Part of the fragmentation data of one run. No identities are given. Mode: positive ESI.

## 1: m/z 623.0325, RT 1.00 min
(540.006, 100); (623.034, 53); (477.989, 47); (558.016, 42); (455.990, 33); (475.993, 31); (393.972, 23); (331.955, 23)
(413.978, 21); (415.974, 18); (351.962, 15); (541.008, 11); (395.967, 11); (373.965, 9); (457.986, 9); (289.944, 9)
(333.949, 9); (329.961, 9); (353.957, 8); (269.939, 8); (411.984, 7); (290.927, 7); (349.972, 6); (371.966, 6)
(478.985, 6); (267.938, 5); (476.993, 5); (291.938, 4); (416.973, 4); (125.989, 4); (247.932, 4); (245.936, 4)
(311.949, 4); (332.940, 4); (309.950, 4); (391.970, 4)

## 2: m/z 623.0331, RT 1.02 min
(540.005, 100); (623.034, 84); (477.987, 52); (558.014, 43); (455.990, 23); (415.972, 23); (393.972, 19); (475.998, 13)
(269.938, 11); (541.035, 10); (496.001, 9); (331.956, 9); (413.978, 9); (520.004, 8); (541.000, 8); (351.964, 8)
(371.972, 8); (291.938, 8); (602.019, 7); (353.954, 7); (329.970, 6)

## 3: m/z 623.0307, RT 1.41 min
(623.031, 100); (540.007, 81); (558.018, 46); (477.992, 33); (455.991, 25); (413.984, 15); (475.990, 15); (393.971, 14)
(415.969, 12); (331.956, 11); (478.990, 10); (602.030, 8); (541.011, 8); (329.955, 8); (309.949, 7)

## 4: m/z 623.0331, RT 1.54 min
(623.031, 100); (540.006, 89); (477.991, 55); (558.017, 37); (475.994, 23); (393.975, 20); (455.987, 19); (413.979, 15)
(331.951, 12); (415.977, 12); (351.957, 11); (353.954, 11); (373.956, 9); (541.019, 9); (287.949, 9); (289.946, 9)
(269.935, 8); (291.934, 7); (478.997, 6)

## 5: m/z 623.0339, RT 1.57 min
(623.033, 100); (540.008, 84); (477.991, 42); (558.020, 33); (455.992, 21); (393.969, 19); (475.991, 15); (269.936, 13)
(415.974, 12); (541.006, 9); (413.974, 9); (329.964, 8); (353.962, 8); (125.989, 7); (333.947, 7); (289.943, 7)
(290.933, 6); (291.934, 6); (246.919, 6); (416.966, 6); (267.943, 5); (331.963, 5)

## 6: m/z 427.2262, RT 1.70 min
(110.067, 100); (223.155, 31); (251.148, 21); (258.147, 16); (252.151, 11); (84.077, 11); (86.092, 11); (147.112, 10)
(352.193, 10); (211.131, 9); (227.101, 8); (130.084, 8); (199.109, 7); (290.163, 7); (129.102, 7); (178.125, 6)
(215.140, 6); (84.041, 6); (111.072, 6); (130.104, 5)

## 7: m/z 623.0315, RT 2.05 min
(540.011, 100); (623.033, 58); (477.992, 42); (558.018, 32); (475.995, 24); (455.990, 23); (413.978, 18); (393.977, 15)
(331.953, 11); (415.968, 9); (351.960, 9); (352.949, 8); (541.015, 8); (457.989, 7); (353.964, 7); (245.941, 6)
(395.963, 6); (311.947, 5); (333.949, 5)

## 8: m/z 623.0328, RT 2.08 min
(540.010, 100); (623.030, 92); (558.017, 55); (477.989, 36); (475.994, 34); (415.979, 24); (393.972, 20); (413.980, 19)
(331.952, 14); (455.986, 13); (289.946, 10); (351.958, 9); (287.949, 7); (125.986, 7); (559.016, 7); (291.940, 6)
(494.007, 6)

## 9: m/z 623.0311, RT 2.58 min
(540.006, 100); (623.033, 85); (477.990, 30); (558.017, 28); (455.987, 26); (393.974, 26); (475.995, 16); (413.973, 14)
(351.964, 13); (331.956, 9); (541.023, 9); (290.924, 8); (395.973, 8); (291.938, 7); (478.988, 7); (270.924, 7)

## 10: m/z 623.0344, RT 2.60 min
(540.006, 100); (623.032, 70); (477.993, 60); (558.019, 37); (393.973, 34); (455.981, 30); (415.972, 25); (475.995, 20)
(413.978, 16); (395.967, 14); (274.934, 11); (331.952, 10); (391.977, 9); (457.992, 9); (539.949, 8); (353.963, 7)
(125.990, 7); (371.968, 7); (310.998, 7); (478.988, 7)

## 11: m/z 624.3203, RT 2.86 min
(622.029, 100); (540.006, 14); (558.017, 8); (244.130, 6); (477.988, 5); (475.994, 5); (70.061, 5); (157.096, 4)
(455.986, 4); (185.089, 3); (393.972, 3); (198.121, 2); (413.983, 2); (226.117, 2)

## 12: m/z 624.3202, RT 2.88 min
(622.029, 100); (540.004, 15); (157.096, 9); (244.128, 8); (70.060, 8); (477.988, 7); (129.101, 6); (558.017, 5)
(475.996, 4); (393.971, 4); (155.078, 4); (147.073, 4); (226.117, 4); (283.176, 4); (283.137, 3); (185.092, 3)
(331.957, 3); (541.015, 3); (415.967, 3); (351.970, 3); (455.988, 3); (127.085, 3); (457.985, 3); (413.979, 3)
(290.928, 2); (84.078, 2); (186.124, 2)

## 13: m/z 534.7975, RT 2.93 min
(127.083, 100); (155.080, 100); (70.060, 43); (380.228, 41); (126.052, 38); (244.129, 35); (195.111, 33); (283.178, 32)
(252.134, 29); (526.299, 25); (129.098, 17); (186.122, 16); (409.233, 16); (98.056, 16); (167.114, 14); (147.073, 13)
(381.238, 11); (128.086, 9); (226.120, 9); (360.706, 8); (477.291, 8); (457.762, 7); (312.182, 7); (361.212, 6)
(478.282, 6); (458.267, 6); (110.068, 5); (349.184, 5); (84.075, 5); (253.133, 5); (71.067, 5); (269.159, 5)
(284.183, 5); (245.130, 4); (136.074, 4); (196.113, 4)

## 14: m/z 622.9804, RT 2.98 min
(540.008, 100); (244.128, 83); (127.082, 59); (147.075, 49); (70.060, 33); (477.990, 30); (558.020, 28); (476.002, 23)
(413.979, 22); (393.969, 21); (227.101, 20); (155.079, 20); (331.164, 16); (415.976, 16); (226.116, 15); (455.990, 14)
(333.949, 13); (541.011, 12); (438.224, 10); (351.963, 10); (245.136, 9); (84.037, 8); (115.085, 8); (331.955, 8)
(289.939, 8); (402.872, 7)

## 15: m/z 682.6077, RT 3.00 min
(244.129, 100); (157.095, 57); (380.231, 50); (70.060, 46); (129.098, 43); (283.177, 33); (155.081, 31); (226.117, 23)
(147.075, 23); (283.143, 22); (110.068, 21); (186.123, 21); (185.091, 21); (381.230, 20); (266.115, 17); (477.280, 17)
(623.348, 16); (115.084, 16); (127.086, 16); (252.134, 12); (348.167, 12); (508.290, 11); (320.170, 11); (195.115, 11)
(101.068, 10); (198.121, 10); (323.170, 10); (624.355, 9); (366.215, 9); (411.243, 9); (349.182, 9); (679.309, 8)
(195.076, 8); (209.091, 7); (662.371, 7); (451.235, 7)

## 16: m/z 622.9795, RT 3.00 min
(540.008, 100); (244.128, 38); (558.012, 36); (475.998, 30); (155.079, 28); (393.967, 25); (477.989, 24); (455.983, 22)
(541.011, 21); (127.085, 20); (125.990, 17); (70.059, 15); (129.099, 15); (415.973, 14); (287.946, 13); (478.982, 13)
(413.982, 12); (395.965, 12); (126.049, 11); (157.096, 11); (269.163, 10); (289.941, 10); (354.951, 9); (229.120, 9)

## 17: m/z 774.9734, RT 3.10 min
(226.118, 100); (70.060, 90); (155.079, 55); (283.140, 50); (380.231, 50); (127.084, 36); (129.100, 35); (115.083, 33)
(340.162, 29); (283.179, 26); (380.197, 26); (390.244, 26); (477.283, 25); (198.121, 20); (195.110, 19); (266.112, 19)
(562.289, 18); (243.108, 17); (284.143, 16); (84.076, 15); (477.246, 15); (363.165, 15); (252.131, 14); (632.324, 14)
(491.261, 14); (311.136, 14); (467.226, 14); (157.097, 13); (126.050, 13); (690.360, 13); (357.186, 12); (759.419, 11)
(420.224, 11); (186.123, 11); (639.316, 10); (335.172, 10)

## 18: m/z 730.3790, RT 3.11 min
(244.128, 100); (70.060, 61); (155.080, 60); (127.084, 47); (147.075, 30); (126.052, 28); (283.177, 23); (380.231, 22)
(167.116, 19); (110.067, 19); (98.056, 19); (496.264, 19); (195.112, 18); (245.132, 17); (226.118, 16); (129.100, 16)
(477.278, 16); (283.140, 14); (101.067, 12); (252.132, 12); (297.162, 11); (331.165, 11); (115.082, 10); (198.124, 10)
(323.174, 9); (585.298, 9); (599.298, 9); (345.691, 8); (130.048, 8); (468.272, 8); (381.236, 8); (185.090, 7)
(504.249, 7); (565.314, 7); (214.131, 7); (607.802, 7)

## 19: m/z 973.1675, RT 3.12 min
(155.080, 100); (244.130, 52); (127.085, 42); (252.132, 30); (349.183, 23); (126.051, 21); (195.109, 17); (380.227, 14)
(331.161, 14); (70.058, 13); (834.435, 10); (477.279, 9); (226.116, 8); (283.142, 8); (147.074, 8); (98.054, 7)
(756.364, 7); (185.089, 7); (283.176, 6); (204.083, 6); (662.358, 6); (905.958, 6); (157.097, 6); (779.744, 6)
(168.065, 5)

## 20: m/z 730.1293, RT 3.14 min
(244.129, 100); (70.060, 55); (127.083, 53); (155.079, 47); (380.231, 28); (283.177, 26); (147.074, 26); (98.055, 20)
(195.112, 19); (126.053, 16); (129.100, 16); (283.140, 16); (252.132, 15); (226.119, 13); (157.093, 13); (331.164, 13)
(349.186, 12); (167.116, 12); (477.274, 11); (496.265, 11); (245.133, 11); (227.103, 10); (130.046, 9); (110.068, 8)
(380.712, 6); (84.039, 5); (224.140, 5); (381.232, 5); (497.262, 5); (156.083, 5); (266.113, 5); (297.158, 5)
(186.089, 4); (198.124, 4); (71.063, 4); (196.112, 4)

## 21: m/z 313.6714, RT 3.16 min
(110.067, 100); (156.077, 24); (129.100, 21); (86.093, 21); (181.109, 14); (212.103, 10); (136.082, 10); (228.134, 7)
(72.075, 7); (166.059, 7); (124.038, 7); (266.156, 7); (183.112, 6); (274.154, 6); (209.106, 6); (192.078, 6)
(175.115, 6); (83.057, 5); (181.061, 5); (176.117, 5); (130.098, 5); (157.133, 5); (229.136, 5); (129.064, 5)
(221.137, 4); (157.092, 4); (186.085, 4); (248.151, 4); (289.178, 4)

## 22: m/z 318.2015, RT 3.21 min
(173.127, 100); (86.092, 38); (129.101, 12); (110.070, 12); (70.060, 9); (201.119, 8); (120.079, 8); (128.105, 7)
(87.051, 7); (115.035, 7); (225.079, 6); (174.127, 6); (123.113, 5)

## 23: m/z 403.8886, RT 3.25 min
(237.135, 100); (129.100, 66); (110.067, 57); (166.059, 55); (350.218, 30); (220.109, 29); (84.076, 29); (70.060, 24)
(209.139, 19); (251.151, 19); (240.132, 17); (227.102, 15); (352.198, 14); (238.135, 14); (223.155, 13); (380.197, 13)
(180.113, 9); (324.203, 9); (102.052, 9); (252.155, 9); (118.082, 9); (131.078, 9); (86.092, 9); (199.106, 8)
(171.111, 8); (290.160, 8); (316.173, 7); (72.077, 7); (212.139, 7); (332.208, 7); (231.101, 6); (351.222, 6)
(164.118, 6); (287.172, 6); (336.164, 5); (241.140, 5)

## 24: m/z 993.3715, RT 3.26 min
(226.118, 100); (157.095, 60); (451.269, 52); (354.178, 42); (185.091, 38); (380.230, 37); (973.184, 36); (341.183, 34)
(70.060, 33); (297.154, 31); (973.513, 29); (198.123, 29); (129.099, 28); (115.083, 28); (283.140, 27); (337.151, 27)
(972.846, 26); (467.261, 24); (283.176, 24); (186.121, 19); (266.149, 18); (973.848, 18); (323.173, 18); (155.080, 17)
(354.213, 17); (243.145, 16); (423.200, 15); (227.120, 15); (195.110, 14); (101.066, 14); (244.128, 14); (252.137, 14)
(452.270, 13); (522.303, 12); (477.277, 11); (266.118, 11)

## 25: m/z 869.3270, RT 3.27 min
(226.118, 100); (157.095, 60); (70.060, 59); (451.267, 47); (129.099, 36); (115.084, 33); (380.234, 32); (185.091, 30)
(297.155, 29); (354.181, 28); (198.122, 27); (155.080, 27); (341.182, 26); (283.176, 25); (127.084, 24); (126.053, 24)
(337.151, 24); (283.141, 23); (354.215, 21); (195.113, 20); (101.067, 17); (323.172, 17); (252.135, 17); (167.116, 16)
(380.194, 16); (169.095, 14); (243.145, 14); (266.150, 14); (227.122, 14); (244.130, 13); (423.197, 13); (84.077, 13)
(186.121, 13); (311.134, 12); (98.057, 12); (467.266, 12)

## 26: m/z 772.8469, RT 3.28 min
(226.117, 100); (70.060, 80); (157.095, 64); (283.139, 32); (451.270, 32); (341.183, 32); (155.080, 31); (115.083, 29)
(354.180, 28); (129.100, 28); (323.172, 28); (198.121, 26); (380.229, 24); (101.067, 22); (244.128, 20); (186.123, 19)
(297.156, 19); (337.153, 19); (127.083, 17); (185.090, 17); (508.291, 17); (283.178, 16); (662.367, 16); (195.111, 15)
(98.056, 15); (354.211, 15); (126.053, 14); (243.146, 14); (252.137, 14); (380.194, 14); (227.117, 14); (269.159, 13)
(84.076, 13); (423.198, 12); (477.282, 12); (326.153, 12)

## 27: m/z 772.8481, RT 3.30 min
(226.119, 100); (157.096, 61); (70.060, 60); (283.141, 37); (129.100, 33); (341.182, 31); (115.083, 28); (451.267, 28)
(127.083, 22); (283.173, 22); (198.122, 22); (380.227, 21); (186.122, 21); (155.078, 20); (195.112, 19); (185.089, 19)
(323.177, 18); (662.363, 15); (266.113, 15); (508.281, 15); (380.196, 15); (244.131, 15); (297.154, 14); (354.178, 14)
(354.216, 13); (243.144, 13); (101.065, 13); (565.313, 12); (141.099, 11); (98.056, 11); (366.214, 11); (337.150, 11)
(126.052, 10); (477.241, 10); (252.139, 9); (158.097, 9)

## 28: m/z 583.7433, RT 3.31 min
(291.146, 100); (215.138, 21); (129.101, 15); (216.138, 7); (292.152, 6); (84.039, 6); (243.100, 5); (86.090, 5)
(132.073, 5)

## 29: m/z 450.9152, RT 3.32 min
(110.069, 100); (156.073, 60); (72.076, 54); (129.100, 49); (143.115, 29); (186.088, 25); (319.142, 24); (266.163, 22)
(209.100, 19); (171.112, 17); (257.127, 16); (157.094, 15); (228.137, 13); (447.232, 12); (136.072, 11); (155.091, 11)
(181.112, 11); (370.211, 11); (192.076, 10); (101.066, 9); (169.059, 9); (276.145, 9); (302.161, 9); (120.078, 9)
(86.093, 8); (226.130, 8); (158.091, 7); (84.076, 7); (314.143, 7); (73.081, 7); (413.225, 7); (212.106, 6)
(240.132, 6); (368.191, 6); (141.061, 5); (200.133, 5)

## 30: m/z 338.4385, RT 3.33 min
(110.068, 100); (129.099, 40); (156.074, 31); (228.133, 27); (143.115, 24); (171.111, 20); (86.092, 18); (84.076, 15)
(319.142, 14); (141.062, 12); (72.076, 12); (181.107, 12); (157.131, 10); (136.074, 10); (200.138, 10); (158.089, 9)
(113.068, 9); (192.073, 8); (209.102, 8); (87.050, 8); (111.069, 7); (131.001, 7); (120.079, 6); (166.059, 6)
(320.136, 6); (197.168, 6); (149.010, 5); (157.095, 5); (142.065, 5); (155.096, 5); (273.130, 5); (266.158, 5)
(186.089, 5); (212.101, 5); (172.115, 5); (185.132, 5)

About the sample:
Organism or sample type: Homo sapiens
MS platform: maXis
Method: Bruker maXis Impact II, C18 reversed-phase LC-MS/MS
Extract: ethyl acetate and methanol
Material: sputum
Clinical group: cystic fibrosis
Title: Longitudinal CF Sputum Samples
